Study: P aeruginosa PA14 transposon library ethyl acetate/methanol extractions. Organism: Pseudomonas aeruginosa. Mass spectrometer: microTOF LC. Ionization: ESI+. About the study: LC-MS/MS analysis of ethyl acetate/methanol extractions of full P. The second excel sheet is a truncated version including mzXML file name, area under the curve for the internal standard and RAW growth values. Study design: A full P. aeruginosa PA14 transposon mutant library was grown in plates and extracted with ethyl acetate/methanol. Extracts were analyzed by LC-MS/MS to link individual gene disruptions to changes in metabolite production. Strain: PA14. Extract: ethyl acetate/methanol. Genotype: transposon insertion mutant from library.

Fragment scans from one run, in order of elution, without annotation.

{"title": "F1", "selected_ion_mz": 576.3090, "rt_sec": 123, "Mz": [110.075,155.094,217.122,229.156,230.113,235.122,245.136,266.122,296.169,314.173,315.173,323.166,339.211,363.174,364.185,405.720,419.719,428.211], "int": [0.203,0.146,1.000,0.252,0.337,0.331,0.159,0.633,0.136,0.809,0.239,0.159,0.156,0.350,0.172,0.309,0.157,0.335]}

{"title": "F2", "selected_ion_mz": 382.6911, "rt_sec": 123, "Mz": [70.067,110.073,147.111,155.089,167.082,178.047,183.148,195.076,196.062,215.139,217.128,229.154,235.117,237.120,244.165,249.096,259.139,266.126], "int": [0.594,0.697,0.537,0.537,0.560,0.217,0.303,0.234,0.440,0.400,0.506,0.223,0.397,0.437,0.863,0.289,1.000,0.994]}

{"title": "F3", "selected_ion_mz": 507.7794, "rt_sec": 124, "Mz": [70.067,110.077,171.146,181.097,191.077,199.132,200.109,208.105,213.125,217.120,235.118,266.127,267.125,314.173,328.188,345.171,363.177,474.211], "int": [0.213,0.369,0.251,0.300,0.385,0.185,0.195,0.192,1.000,0.954,0.233,0.531,0.200,0.641,0.331,0.241,0.295,0.533]}

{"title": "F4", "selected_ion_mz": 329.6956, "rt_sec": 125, "Mz": [70.069,86.102,101.074,116.012,134.097,142.122,152.106,166.089,180.101,181.069,183.154,187.149,197.127,207.090,215.138,229.153,230.149,323.205], "int": [0.136,0.178,0.163,0.104,0.107,0.113,0.151,0.113,0.107,0.110,0.225,0.107,0.107,0.110,0.493,1.000,0.246,0.125]}

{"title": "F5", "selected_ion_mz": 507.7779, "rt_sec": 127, "Mz": [70.069,110.075,116.072,171.149,181.089,197.129,199.145,208.100,213.123,214.122,217.117,246.125,281.095,312.183,314.170,363.184,407.222,474.209], "int": [0.109,0.084,0.103,0.213,0.088,0.186,0.087,0.099,1.000,0.069,0.071,0.072,0.061,0.107,0.088,0.124,0.069,0.077]}

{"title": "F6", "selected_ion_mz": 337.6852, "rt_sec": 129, "Mz": [70.067,72.084,84.045,130.050,136.075,137.081,143.116,147.076,166.050,171.112,226.953,227.106,233.126,234.135,244.129,261.126,262.161,308.188], "int": [0.242,0.138,0.196,0.101,0.311,0.113,0.680,0.799,0.099,0.115,0.088,0.627,1.000,0.177,0.922,0.097,0.092,0.090]}

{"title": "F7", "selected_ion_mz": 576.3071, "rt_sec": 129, "Mz": [121.085,136.073,147.077,155.084,183.146,216.101,217.127,218.134,226.118,244.123,245.129,266.130,314.169,315.157,331.160,363.182,428.214,429.214], "int": [0.189,0.149,0.213,0.198,0.305,0.344,1.000,0.244,0.344,0.192,0.384,0.216,0.421,0.201,0.500,0.210,0.759,0.351]}

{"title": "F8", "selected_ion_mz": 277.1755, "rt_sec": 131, "Mz": [70.068,84.045,86.096,100.077,127.911,147.077,151.126,169.134,170.141,172.996,183.151,184.152,197.130,211.146,212.143,227.101,244.130,264.202], "int": [0.653,0.197,0.330,0.131,0.077,0.318,0.243,0.665,0.087,0.080,1.000,0.225,0.103,0.691,0.108,0.218,0.244,0.094]}

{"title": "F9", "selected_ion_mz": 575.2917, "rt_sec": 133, "Mz": [70.068,120.083,213.125,214.123,216.103,217.130,218.140,226.125,235.125,245.128,251.148,266.124,314.163,315.161,331.159,363.175,428.210,429.212], "int": [0.123,0.244,0.265,0.104,0.201,0.665,0.107,0.146,0.126,0.447,0.131,0.163,0.256,0.120,0.277,0.162,1.000,0.319]}

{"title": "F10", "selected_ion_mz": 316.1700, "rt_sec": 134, "Mz": [70.068,86.103,98.097,112.091,129.104,141.109,155.119,183.123,195.073,200.150,213.086,227.115,228.115,255.110,257.119,271.150,272.135,273.142], "int": [0.150,0.115,0.143,0.133,0.100,0.115,0.119,0.460,0.217,0.369,0.285,0.103,0.122,0.243,0.103,0.100,1.000,0.220]}

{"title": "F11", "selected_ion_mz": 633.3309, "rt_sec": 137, "Mz": [84.048,101.074,155.084,183.151,209.085,213.132,233.165,234.169,244.127,245.117,261.159,284.119,341.185,355.159,356.163,389.222,390.219,415.221], "int": [0.161,0.262,0.209,0.132,0.291,0.122,0.484,0.180,0.460,1.000,0.376,0.196,0.299,0.378,0.116,0.172,0.177,0.198]}

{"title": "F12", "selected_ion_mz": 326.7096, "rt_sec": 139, "Mz": [70.072,72.083,86.101,116.941,130.051,147.077,169.133,183.145,185.166,186.167,197.127,211.146,213.157,227.103,228.108,244.130,245.133,292.208], "int": [0.215,0.205,0.144,0.121,0.304,0.685,0.459,0.121,1.000,0.213,0.415,0.249,0.333,0.541,0.139,0.585,0.365,0.131]}

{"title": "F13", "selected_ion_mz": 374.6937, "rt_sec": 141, "Mz": [84.045,114.051,120.084,130.095,147.115,167.081,168.085,185.094,195.080,197.136,204.047,217.136,219.139,234.096,244.168,245.164,246.175,257.101], "int": [0.097,0.077,0.194,0.122,0.281,0.808,0.269,0.219,0.110,0.108,0.075,0.323,0.097,0.077,1.000,0.203,0.102,0.090]}

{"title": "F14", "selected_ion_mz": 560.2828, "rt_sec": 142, "Mz": [120.082,141.104,169.098,173.131,185.166,211.146,213.163,217.129,227.104,229.153,244.128,245.114,246.111,263.140,289.168,316.170,360.193,392.181], "int": [0.126,0.230,0.441,0.075,0.304,0.087,0.183,0.119,0.078,0.323,0.190,1.000,0.131,0.172,0.083,0.165,0.127,0.126]}

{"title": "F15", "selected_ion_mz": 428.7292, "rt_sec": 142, "Mz": [70.067,86.097,155.084,169.133,183.152,185.166,186.169,197.134,211.142,213.156,214.074,215.140,216.145,217.147,229.151,245.162,247.116,316.174], "int": [0.061,0.070,0.024,0.037,0.025,0.113,0.018,0.016,0.021,0.016,0.010,1.000,0.159,0.014,0.033,0.010,0.010,0.011]}

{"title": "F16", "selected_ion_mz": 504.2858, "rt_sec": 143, "Mz": [84.044,86.096,101.075,116.077,120.083,181.101,226.117,227.104,229.158,233.166,234.164,242.154,244.133,261.158,262.164,310.184,389.215,397.203], "int": [0.181,0.233,0.275,0.185,0.495,0.272,0.714,0.470,0.219,1.000,0.275,0.300,0.174,0.321,0.164,0.157,0.268,0.219]}

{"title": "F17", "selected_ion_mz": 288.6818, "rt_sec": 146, "Mz": [86.096,110.073,111.079,116.069,155.111,164.142,166.109,178.135,179.136,195.079,202.121,206.055,223.156,224.158,228.069,241.091,251.148,252.096], "int": [0.221,0.563,0.088,0.212,0.090,0.072,0.072,0.414,0.140,0.077,0.086,0.081,1.000,0.200,0.074,0.074,0.288,0.108]}

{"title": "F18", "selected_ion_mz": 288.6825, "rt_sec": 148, "Mz": [83.061,86.097,93.047,95.061,110.073,116.069,121.043,165.140,167.148,174.046,178.135,179.134,184.066,204.092,207.129,223.157,224.155,251.154], "int": [0.174,0.143,0.122,0.203,1.000,0.112,0.069,0.104,0.073,0.110,0.411,0.128,0.071,0.082,0.082,0.582,0.243,0.267]}

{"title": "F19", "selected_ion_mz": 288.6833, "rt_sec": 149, "Mz": [70.069,93.045,95.063,110.072,111.075,116.072,117.074,138.068,154.078,155.089,166.064,172.084,178.134,179.133,183.150,206.129,223.154,251.152], "int": [0.066,0.090,0.081,1.000,0.036,0.127,0.043,0.031,0.030,0.034,0.054,0.050,0.424,0.056,0.051,0.050,0.374,0.212]}

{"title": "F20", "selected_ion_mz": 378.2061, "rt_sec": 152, "Mz": [70.067,86.099,153.068,157.060,167.082,175.072,184.105,195.074,201.125,203.065,212.105,217.134,229.153,264.136,300.115,308.163,309.148,316.144], "int": [0.211,0.357,0.172,0.747,0.568,0.617,0.289,0.277,0.336,0.319,0.955,0.181,1.000,0.185,0.153,0.223,0.258,0.151]}

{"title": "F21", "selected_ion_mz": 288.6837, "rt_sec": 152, "Mz": [70.068,83.062,86.098,95.059,110.073,111.076,116.072,138.070,166.062,178.135,179.135,193.135,206.131,223.156,224.157,234.126,251.150,252.152], "int": [0.135,0.059,0.064,0.041,1.000,0.098,0.272,0.041,0.040,0.646,0.124,0.041,0.125,0.799,0.059,0.052,0.277,0.053]}

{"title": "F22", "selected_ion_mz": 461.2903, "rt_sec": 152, "Mz": [70.064,71.071,95.938,145.083,154.038,169.133,195.113,197.130,217.130,223.158,251.158,263.143,264.144,305.666,348.192,360.196,361.204,364.217], "int": [0.065,0.067,0.065,0.065,0.072,0.279,0.146,0.187,0.119,0.077,0.094,1.000,0.117,0.067,0.139,0.845,0.148,0.077]}

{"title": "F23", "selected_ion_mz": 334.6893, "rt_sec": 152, "Mz": [70.066,86.099,120.084,125.073,141.102,156.102,167.081,178.046,183.153,184.105,195.081,201.124,212.103,225.099,229.156,239.140,264.136,309.146], "int": [0.225,0.237,0.152,0.171,0.118,0.250,0.372,0.110,0.122,0.215,0.129,1.000,0.132,0.210,0.313,0.130,0.161,0.156]}

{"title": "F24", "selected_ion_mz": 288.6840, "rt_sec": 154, "Mz": [70.067,83.059,86.099,93.046,95.061,110.073,111.078,116.072,138.069,178.134,179.138,183.150,206.129,221.150,223.156,224.158,251.151,252.155], "int": [0.174,0.037,0.081,0.038,0.137,1.000,0.070,0.223,0.064,0.697,0.106,0.062,0.134,0.045,0.918,0.109,0.175,0.042]}

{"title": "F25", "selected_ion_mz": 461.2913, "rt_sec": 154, "Mz": [86.097,98.060,110.074,151.125,168.118,169.133,181.095,195.115,197.137,229.158,247.046,251.136,263.139,264.148,360.189,361.191,364.225,365.227], "int": [0.067,0.247,0.090,0.067,0.080,0.234,0.067,0.085,0.070,0.114,0.070,0.139,1.000,0.099,0.272,0.137,0.092,0.078]}

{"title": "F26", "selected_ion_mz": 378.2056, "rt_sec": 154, "Mz": [115.047,116.067,120.085,142.096,153.114,154.077,167.086,169.132,217.134,227.109,229.153,230.153,236.109,245.131,263.139,301.158,305.164,346.151], "int": [0.110,0.113,0.410,0.107,0.104,0.113,0.122,0.193,0.410,0.110,1.000,0.177,0.107,0.162,0.159,0.138,0.116,0.107]}

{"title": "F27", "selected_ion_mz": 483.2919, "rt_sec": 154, "Mz": [155.084,167.117,169.133,183.155,195.108,211.148,215.139,216.143,230.114,245.116,294.173,308.193,325.212,345.203,365.205,391.237,408.263,409.241], "int": [0.082,0.133,0.106,0.127,0.070,0.171,1.000,0.200,0.069,0.086,0.124,0.099,0.071,0.169,0.071,0.118,0.077,0.147]}

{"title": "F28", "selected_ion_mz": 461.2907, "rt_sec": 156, "Mz": [70.068,72.077,126.051,156.070,169.135,197.129,213.123,217.143,223.158,263.139,264.138,296.113,322.129,346.115,349.177,360.192,361.191,364.223], "int": [0.084,0.108,0.106,0.081,0.204,0.241,0.140,0.118,0.108,1.000,0.179,0.091,0.093,0.103,0.088,0.686,0.199,0.270]}

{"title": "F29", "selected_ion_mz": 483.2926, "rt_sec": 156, "Mz": [70.070,86.098,126.087,155.088,183.149,193.116,195.106,205.124,211.143,215.141,216.144,217.133,261.188,308.192,325.167,346.708,393.294,409.239], "int": [0.111,0.405,0.151,0.134,0.544,0.103,0.256,0.120,0.336,1.000,0.168,0.108,0.125,0.222,0.111,0.120,0.111,0.199]}

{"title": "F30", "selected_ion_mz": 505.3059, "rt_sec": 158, "Mz": [86.097,96.081,118.088,136.075,183.151,185.163,214.157,228.072,229.156,230.148,237.129,249.161,340.140,354.669,376.680,414.733,447.253,453.285], "int": [0.057,0.050,0.047,0.109,0.094,0.064,0.048,0.052,1.000,0.092,0.058,0.138,0.060,0.047,0.052,0.057,0.052,0.047]}
